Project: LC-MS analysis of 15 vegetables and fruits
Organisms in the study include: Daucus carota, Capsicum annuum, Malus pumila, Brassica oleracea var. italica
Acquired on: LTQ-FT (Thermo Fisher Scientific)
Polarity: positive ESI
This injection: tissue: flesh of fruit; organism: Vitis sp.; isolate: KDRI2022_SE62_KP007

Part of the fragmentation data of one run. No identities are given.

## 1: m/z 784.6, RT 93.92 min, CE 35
768.3 51
767.5 55
754.5 56
751.3 39
695.2 64
657.4 64
635.1 41
625.3 38
592.8 38
515.7 45
504.4 38
502.5 52
495.5 43
491.5 67
489.3 100
403.1 39
357.3 56
277.2 44

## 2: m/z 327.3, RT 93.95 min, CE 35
310.3 100
309.6 15
292.3 5
282.3 10
250.2 7
228.2 4
129.1 5

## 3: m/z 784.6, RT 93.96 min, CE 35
766.6 84
765.8 100
753.4 43
749.0 63
723.4 42
696.1 39
684.9 57
612.7 49
595.4 40
567.6 41
535.5 48
520.7 54
513.4 83
399.7 56
395.2 38
375.7 39
351.2 52
342.9 53

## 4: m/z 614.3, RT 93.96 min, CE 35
597.6 40
596.7 75
595.8 100
582.9 33
579.0 31
573.4 53
572.3 19
568.6 70
564.5 49
551.2 22
534.5 38
532.4 22
510.4 21
410.4 20
409.3 19
381.3 28
367.4 29
307.2 77

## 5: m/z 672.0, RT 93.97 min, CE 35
662.8 18
655.2 16
654.4 53
653.5 100
627.6 17
625.7 44
611.0 19
604.8 21
586.4 17
567.2 22
527.4 20
461.3 29
438.3 22
425.4 17
385.2 23
369.5 23
309.1 16
265.3 17

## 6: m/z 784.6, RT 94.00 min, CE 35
766.9 68
766.2 100
747.8 33
741.9 44
731.4 62
724.6 30
721.3 26
712.6 21
685.5 39
681.6 34
676.5 23
645.7 40
579.5 42
550.5 33
544.1 30
508.2 26
390.4 23
246.0 24

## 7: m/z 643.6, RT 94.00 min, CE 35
643.7 51
626.4 16
625.2 100
608.0 12
607.3 12
583.4 18
571.5 21
569.5 23
545.5 16
526.3 11
513.3 27
507.3 11
497.5 12
474.4 20
467.6 18
383.2 14
336.5 13
335.6 41

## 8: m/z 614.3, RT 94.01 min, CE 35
597.3 89
596.6 100
595.5 44
579.3 59
577.5 28
572.9 33
572.2 25
567.9 73
560.3 32
554.3 65
550.9 30
547.3 36
479.4 49
440.7 38
365.3 62
333.5 26
295.2 27
287.3 27

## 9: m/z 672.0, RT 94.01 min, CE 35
654.8 29
653.5 100
635.5 24
625.7 23
611.4 21
608.3 18
567.7 12
511.5 16
495.6 15
467.2 32
441.2 15
437.2 11
435.1 11
337.1 16
265.3 19
253.3 20
208.9 30
203.1 12

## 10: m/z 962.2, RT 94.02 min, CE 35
944.7 57
943.6 78
923.3 54
917.0 63
873.3 36
867.4 51
829.6 37
775.2 58
773.3 72
731.5 36
690.1 100
671.3 44
617.5 50
591.5 57
533.7 35
471.5 81
387.1 62
333.2 44

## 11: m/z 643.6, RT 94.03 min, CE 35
643.8 27
626.4 50
625.4 100
607.4 29
599.2 27
576.1 28
565.6 20
555.4 25
553.5 35
546.4 15
497.1 21
451.1 17
430.5 15
381.2 28
336.4 21
335.4 44
328.4 15
311.2 25

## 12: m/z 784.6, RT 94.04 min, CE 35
767.6 62
766.0 100
763.8 36
748.6 56
739.9 43
716.4 89
685.2 25
681.3 36
668.5 51
655.5 47
624.8 40
620.4 31
496.3 36
483.2 34
457.5 24
445.3 40
436.7 48
405.4 26

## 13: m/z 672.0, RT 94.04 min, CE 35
655.2 39
654.4 51
653.5 100
635.8 11
626.1 25
623.1 16
613.4 43
580.8 11
570.4 12
567.3 11
565.4 11
533.4 12
449.0 13
422.2 10
419.4 20
313.3 13
302.1 18
201.3 15

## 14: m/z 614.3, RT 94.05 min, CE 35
613.9 30
605.0 30
597.1 66
596.4 85
595.6 77
579.1 81
578.2 43
573.2 53
568.7 54
567.7 100
565.3 33
554.3 37
547.4 37
511.3 31
415.0 30
356.2 39
307.4 54
239.3 32

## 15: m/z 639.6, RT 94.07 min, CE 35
623.0 10
621.5 100
611.5 31
605.3 9
565.6 7
513.8 11
431.2 8
430.4 8
407.1 48
406.1 7
391.4 7
389.4 88
387.2 22
371.2 16
369.1 16
367.1 8
341.3 12
251.0 8

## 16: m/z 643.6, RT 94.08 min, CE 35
643.6 36
625.3 100
612.3 16
606.8 26
598.8 21
597.4 25
594.0 16
585.9 45
583.7 30
567.6 17
509.5 24
465.7 26
463.3 16
435.4 22
413.3 33
386.3 16
335.4 70
268.0 17

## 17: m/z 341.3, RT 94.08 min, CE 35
323.2 100
305.3 7
247.2 7
172.9 6
169.1 5
135.0 4

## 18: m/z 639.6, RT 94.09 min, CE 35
623.4 17
622.6 100
621.9 46
612.6 15
605.0 24
594.2 16
591.2 19
407.0 14
404.9 17
390.4 71
389.3 71
388.2 22
387.4 14
372.2 17
371.5 24
370.6 13
369.1 18
301.5 13

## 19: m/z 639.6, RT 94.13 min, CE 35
622.5 13
621.5 100
611.4 19
577.7 7
559.6 7
505.6 6
465.4 9
449.4 8
430.0 6
406.9 35
389.4 81
388.7 14
387.2 20
371.5 19
369.4 12
363.5 6
261.2 10
205.2 9

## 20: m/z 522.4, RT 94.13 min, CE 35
504.5 100
184.0 36

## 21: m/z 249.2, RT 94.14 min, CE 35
231.2 16
174.8 12
173.0 100
116.9 23
114.9 46
109.1 4
100.7 6
95.0 5

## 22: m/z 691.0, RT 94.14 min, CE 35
676.1 26
673.6 97
672.6 100
654.7 45
644.7 26
617.4 25
575.7 31
573.6 20
561.5 33
528.4 26
517.3 28
487.4 29
474.6 38
449.4 48
447.3 20
429.1 53
405.4 28
332.3 31

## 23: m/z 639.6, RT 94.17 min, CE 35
621.6 71
621.0 36
611.5 37
608.9 8
593.3 11
579.8 8
551.6 10
451.3 7
425.6 7
406.9 62
391.0 7
389.2 100
387.2 27
371.1 20
369.2 11
359.1 11
307.3 8
204.9 7

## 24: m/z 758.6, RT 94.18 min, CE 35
740.7 38
740.0 41
733.4 34
723.6 37
716.1 49
670.4 57
669.4 35
609.5 46
564.8 34
525.6 45
517.1 58
515.4 38
503.6 40
496.4 37
492.9 65
477.1 100
472.8 39
450.3 77

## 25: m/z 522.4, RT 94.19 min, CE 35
504.4 100
184.0 23

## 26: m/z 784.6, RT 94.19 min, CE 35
767.0 100
750.2 37
744.4 32
743.5 73
740.0 40
700.8 39
694.1 38
682.7 40
671.4 50
597.5 35
581.3 87
551.5 42
539.4 45
530.5 54
526.0 41
487.0 33
466.0 42
381.1 38

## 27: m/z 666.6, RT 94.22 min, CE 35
649.7 100
649.0 22
631.6 37
622.0 14
614.5 13
607.7 13
521.4 13
519.3 21
507.5 13
499.1 22
479.4 16
475.3 16
449.4 17
431.0 18
419.3 14
367.1 19
361.5 17
329.2 36

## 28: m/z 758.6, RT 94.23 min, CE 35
741.2 30
740.2 100
723.2 11
702.1 11
700.2 35
681.0 10
672.5 11
670.8 22
646.6 14
561.2 10
497.2 9
478.2 13
466.3 16
433.0 10
429.6 10
380.1 9
347.3 12
325.2 10

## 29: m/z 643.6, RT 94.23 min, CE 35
643.8 100
627.3 50
626.4 86
612.2 17
609.2 57
587.6 28
576.9 30
538.5 16
514.1 15
494.9 18
484.4 17
479.2 19
471.5 17
459.5 19
429.3 25
349.1 22
335.5 25
300.9 18

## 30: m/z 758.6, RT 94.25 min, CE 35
740.7 51
739.4 71
721.9 60
712.3 100
709.3 21
699.1 51
695.7 27
689.4 19
656.3 20
623.7 24
616.6 20
509.6 19
502.4 52
488.4 26
377.2 21
340.8 19
329.5 20
235.1 24

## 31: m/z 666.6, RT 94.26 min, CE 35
649.8 67
649.0 100
639.7 51
636.7 28
621.9 31
621.3 24
609.6 78
607.4 56
598.9 25
593.4 19
563.4 30
537.2 20
516.0 26
483.4 30
417.3 20
381.3 29
325.2 34
313.0 22

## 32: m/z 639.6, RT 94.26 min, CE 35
623.1 17
622.5 100
621.7 76
612.5 16
611.5 57
604.9 19
467.4 26
408.0 79
406.8 19
390.3 46
389.4 87
388.1 27
387.1 24
378.4 14
372.3 19
371.3 38
321.0 16
190.9 16

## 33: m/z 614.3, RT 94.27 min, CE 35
614.6 33
597.2 75
596.2 100
595.5 31
572.1 47
569.4 25
567.5 45
555.9 36
554.9 62
533.4 46
496.5 32
469.3 36
382.5 36
359.2 26
353.1 31
341.2 25
307.5 36
277.4 27

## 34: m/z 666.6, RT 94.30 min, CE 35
650.6 26
649.5 100
633.5 24
607.4 22
595.3 13
583.0 13
579.4 23
555.8 12
531.5 14
440.8 12
435.2 25
429.3 14
427.1 14
379.3 28
337.3 15
312.4 15
311.3 17
205.2 20

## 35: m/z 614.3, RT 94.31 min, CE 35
597.4 15
596.6 28
595.7 100
572.1 50
568.9 14
567.5 32
565.4 22
556.4 26
551.8 16
530.4 13
509.3 14
474.6 15
329.4 18
309.2 24
307.2 32
283.1 20
254.9 14
249.3 15

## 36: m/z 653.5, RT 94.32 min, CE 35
635.5 100
634.7 11
579.4 5
443.3 5
389.4 6
383.3 4
323.4 5

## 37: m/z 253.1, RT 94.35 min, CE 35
253.1 52
238.1 17
235.1 37
225.0 18
217.2 5
211.1 5
207.0 10
197.1 11
195.0 7
193.1 5
179.1 6
177.1 7
175.0 4
152.0 4
151.0 100
129.0 13
109.0 4

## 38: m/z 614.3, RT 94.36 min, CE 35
597.4 67
596.6 85
595.8 100
579.0 62
572.7 24
567.7 55
565.2 48
555.2 59
554.4 40
547.4 37
519.0 35
513.0 27
475.5 24
423.3 27
309.0 43
307.3 54
306.5 32
228.1 24

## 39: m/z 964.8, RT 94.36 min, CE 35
948.7 50
946.9 100
937.3 27
934.2 84
918.9 91
906.8 17
891.1 54
823.4 49
799.3 36
683.4 24
657.9 17
646.5 43
644.7 25
626.3 17
546.5 45
496.3 56
408.3 15
322.9 24

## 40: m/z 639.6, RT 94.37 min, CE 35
623.4 41
622.4 100
621.4 45
612.4 41
611.5 27
598.8 38
591.5 20
430.6 21
407.9 36
407.1 38
406.4 36
390.3 97
389.2 96
387.2 44
372.2 23
341.5 20
335.3 24
333.4 25

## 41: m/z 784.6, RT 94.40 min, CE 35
766.4 100
748.7 21
741.8 17
740.7 35
732.2 14
724.6 12
715.6 21
680.6 13
554.0 25
530.6 21
522.2 17
502.6 21
488.0 29
449.3 22
359.5 14
356.5 16
324.9 19
283.2 24

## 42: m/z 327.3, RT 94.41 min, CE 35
310.1 100
282.2 12
250.3 8
228.1 6
214.2 4
128.9 4

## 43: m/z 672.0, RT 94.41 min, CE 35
655.4 22
654.6 39
653.5 100
641.2 27
636.4 14
635.3 24
630.2 12
626.1 11
597.5 14
576.3 26
525.0 12
507.3 12
499.3 24
463.3 20
450.5 14
358.1 12
265.3 17
244.8 13

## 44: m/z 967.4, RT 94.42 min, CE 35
967.2 18
950.9 99
949.5 51
948.7 61
933.1 21
918.8 40
909.6 25
738.4 19
720.2 34
698.8 100
697.4 32
615.6 22
568.0 26
549.6 23
509.4 26
445.4 19
437.4 28
397.3 36

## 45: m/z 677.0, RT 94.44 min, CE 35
659.6 46
658.7 100
644.3 32
643.2 24
642.5 25
632.6 50
630.9 24
611.5 24
588.0 33
577.2 22
574.8 22
572.5 26
563.1 25
479.3 31
421.3 37
415.0 23
383.0 34
353.6 39

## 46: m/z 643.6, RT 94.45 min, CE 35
643.8 38
626.0 32
625.1 100
613.2 14
611.5 22
580.2 31
569.3 27
556.5 17
545.1 15
525.0 15
516.7 19
429.3 18
421.6 24
408.9 17
355.1 22
343.3 21
339.3 19
335.4 91

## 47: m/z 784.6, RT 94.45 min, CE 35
767.8 48
766.8 100
765.8 53
748.8 32
747.3 74
739.5 59
735.2 42
718.6 34
712.7 34
604.9 36
591.2 40
559.4 32
552.1 41
540.2 61
530.5 41
392.5 32
369.1 32
255.1 51

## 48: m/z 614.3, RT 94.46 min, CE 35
597.3 100
596.4 54
595.6 42
581.9 28
578.3 27
572.7 32
571.1 24
568.6 40
567.6 34
547.3 20
529.5 24
383.6 21
307.4 21
306.3 26
291.5 19
265.0 20
223.3 19
211.3 21

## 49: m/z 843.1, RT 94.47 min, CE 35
824.8 58
824.2 76
813.7 68
811.3 71
807.4 95
798.7 64
789.3 61
779.3 66
756.5 100
740.5 71
711.9 65
662.6 82
625.6 57
620.8 71
555.1 66
380.6 59
374.1 67
360.9 60

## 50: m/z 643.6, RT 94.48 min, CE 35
643.7 32
625.9 23
625.2 22
611.5 8
608.2 10
585.3 17
583.1 7
553.4 10
545.6 9
538.9 9
511.0 8
467.4 8
422.0 8
402.2 8
369.3 12
336.3 29
335.3 100
308.3 11

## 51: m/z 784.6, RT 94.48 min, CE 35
768.8 41
766.3 100
749.3 73
738.5 52
724.3 36
721.7 21
713.3 36
670.2 22
665.9 22
663.2 18
606.6 26
532.3 23
509.4 63
504.4 30
502.4 29
484.3 20
322.9 16
299.6 25

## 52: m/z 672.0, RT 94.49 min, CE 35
655.4 28
654.7 15
653.4 100
639.2 11
612.6 10
608.4 11
597.5 9
595.1 10
583.6 14
551.3 16
541.3 14
512.6 15
475.6 9
433.6 11
361.2 11
265.4 35
256.2 11
227.1 10

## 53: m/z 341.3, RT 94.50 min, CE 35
323.3 100
295.2 4
247.3 4
173.1 9
159.0 7
149.0 5
121.0 4

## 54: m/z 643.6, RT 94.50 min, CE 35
643.7 20
627.1 36
626.3 100
608.9 18
599.2 26
585.9 16
547.8 23
509.0 24
429.3 31
418.4 24
413.2 26
386.2 19
360.1 18
337.3 45
336.4 54
335.6 20
333.2 22
272.9 17

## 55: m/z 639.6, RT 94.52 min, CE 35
621.6 80
620.9 22
611.6 28
593.5 8
579.5 11
563.2 12
460.4 8
430.2 6
406.8 51
391.3 14
389.3 100
387.2 43
371.3 18
369.3 14
337.1 7
311.2 15
301.0 9
219.1 6

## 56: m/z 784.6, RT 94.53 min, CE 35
766.5 100
762.2 40
752.6 23
750.7 21
738.1 15
726.6 12
724.7 15
710.4 19
683.7 16
655.9 15
621.5 10
601.5 14
586.3 23
475.4 11
473.2 15
399.0 10
338.1 12
269.6 15

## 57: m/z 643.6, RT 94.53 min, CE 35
643.6 40
625.2 98
611.4 34
607.2 17
598.5 15
597.4 15
569.1 24
545.5 20
532.6 15
527.4 43
503.4 18
483.6 26
411.2 15
397.1 15
336.5 18
335.6 100
303.2 16
279.1 18

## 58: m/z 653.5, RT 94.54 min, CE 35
635.7 100
403.2 5
401.2 6

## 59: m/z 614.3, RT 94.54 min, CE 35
597.3 68
596.3 100
595.5 72
572.1 37
570.9 18
568.4 20
567.6 42
561.1 27
556.7 26
554.6 57
550.6 18
521.2 26
469.8 21
466.2 22
439.4 20
335.4 27
307.2 30
305.4 18

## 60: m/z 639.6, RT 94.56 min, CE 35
621.5 74
611.6 39
603.4 9
563.0 7
525.4 8
509.2 8
495.7 11
467.4 9
419.7 6
406.7 45
389.3 100
387.2 24
371.3 20
369.3 13
351.5 7
269.3 8
257.0 8
205.1 6

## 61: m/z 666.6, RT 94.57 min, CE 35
649.4 19
648.5 100
630.8 8
617.4 43
606.3 8
592.4 10
581.2 7
561.0 12
535.8 11
532.9 9
531.1 8
486.3 16
459.4 12
451.3 8
433.3 7
269.4 9
251.4 12
199.2 9

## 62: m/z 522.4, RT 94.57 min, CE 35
504.5 100
184.0 38

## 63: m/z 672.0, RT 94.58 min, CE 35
655.3 13
654.6 14
653.5 100
636.3 15
625.8 14
612.4 18
607.0 9
597.2 49
584.2 15
567.3 15
541.4 11
511.1 25
417.1 11
389.3 10
375.2 10
373.4 9
349.0 13
265.2 20

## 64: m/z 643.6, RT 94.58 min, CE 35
627.5 62
626.3 100
610.3 12
608.1 12
598.4 26
566.7 13
533.0 11
503.2 10
468.5 10
447.3 10
441.3 10
429.7 11
398.5 18
349.5 12
337.5 10
335.7 41
225.0 10
220.8 19

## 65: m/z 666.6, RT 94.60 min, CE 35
649.7 47
648.8 100
648.1 62
638.8 35
634.9 45
631.2 25
630.2 51
620.2 42
610.6 44
605.1 34
600.7 22
592.9 26
590.3 28
581.4 27
441.5 24
388.5 42
309.9 23
197.1 38

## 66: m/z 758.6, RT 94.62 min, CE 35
742.0 28
740.4 100
731.5 29
727.7 47
723.9 46
705.8 37
699.2 38
692.5 63
684.1 39
683.0 31
682.0 57
575.7 34
561.5 63
509.1 31
496.3 40
481.1 61
355.2 53
281.4 54

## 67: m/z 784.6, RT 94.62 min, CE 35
767.3 59
699.0 100
639.5 48
625.6 66
595.2 61
583.5 49
565.4 65
549.3 49
539.4 51
515.6 84
513.2 62
511.6 78
499.2 55
485.5 46
465.3 53
463.5 68
417.2 94
389.2 51

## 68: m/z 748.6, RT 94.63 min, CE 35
730.5 100
703.7 10
702.2 10
695.2 31
694.0 13
689.2 15
660.4 12
659.6 18
616.3 10
572.5 10
522.1 11
496.6 25
435.4 11
415.2 15
396.1 11
371.2 12
356.1 12
239.4 11

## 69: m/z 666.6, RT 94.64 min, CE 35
649.2 49
648.5 100
632.0 36
630.8 62
629.7 25
624.9 30
610.3 23
607.2 33
599.4 24
581.4 38
564.3 28
561.4 23
546.0 23
465.7 25
414.9 50
312.8 23
311.0 33
227.0 36

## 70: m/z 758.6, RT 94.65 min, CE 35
741.6 27
740.0 100
726.4 22
723.4 20
709.6 21
705.3 20
704.5 18
701.9 19
695.5 15
673.5 14
668.3 18
632.5 17
613.4 24
579.4 22
543.6 15
447.6 14
378.1 26
331.3 15

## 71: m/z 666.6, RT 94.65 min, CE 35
651.1 15
649.5 100
631.9 32
624.8 14
621.0 31
618.8 26
614.5 27
609.5 22
603.1 23
593.5 23
579.3 20
551.1 20
491.9 18
453.5 15
443.7 24
411.2 14
311.4 27
195.5 17

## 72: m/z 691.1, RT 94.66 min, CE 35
673.4 40
672.8 84
655.5 36
644.7 32
643.2 21
631.3 100
603.5 26
573.7 30
545.3 33
475.4 26
469.2 31
446.4 35
425.7 28
404.1 25
373.7 25
372.1 22
365.4 22
328.2 31

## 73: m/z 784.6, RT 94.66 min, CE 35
768.1 96
767.2 100
763.4 75
727.8 20
711.5 36
687.7 28
671.6 33
655.3 50
581.3 32
565.6 22
522.4 36
468.3 36
412.4 20
407.1 37
405.4 24
369.1 34
343.3 48
325.5 47

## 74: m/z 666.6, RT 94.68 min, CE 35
650.0 19
649.3 100
635.2 17
633.2 13
631.3 34
618.7 14
607.5 28
593.4 17
587.2 15
579.3 37
502.2 20
493.6 15
447.3 17
412.5 15
389.1 20
369.4 16
365.2 19
343.5 16
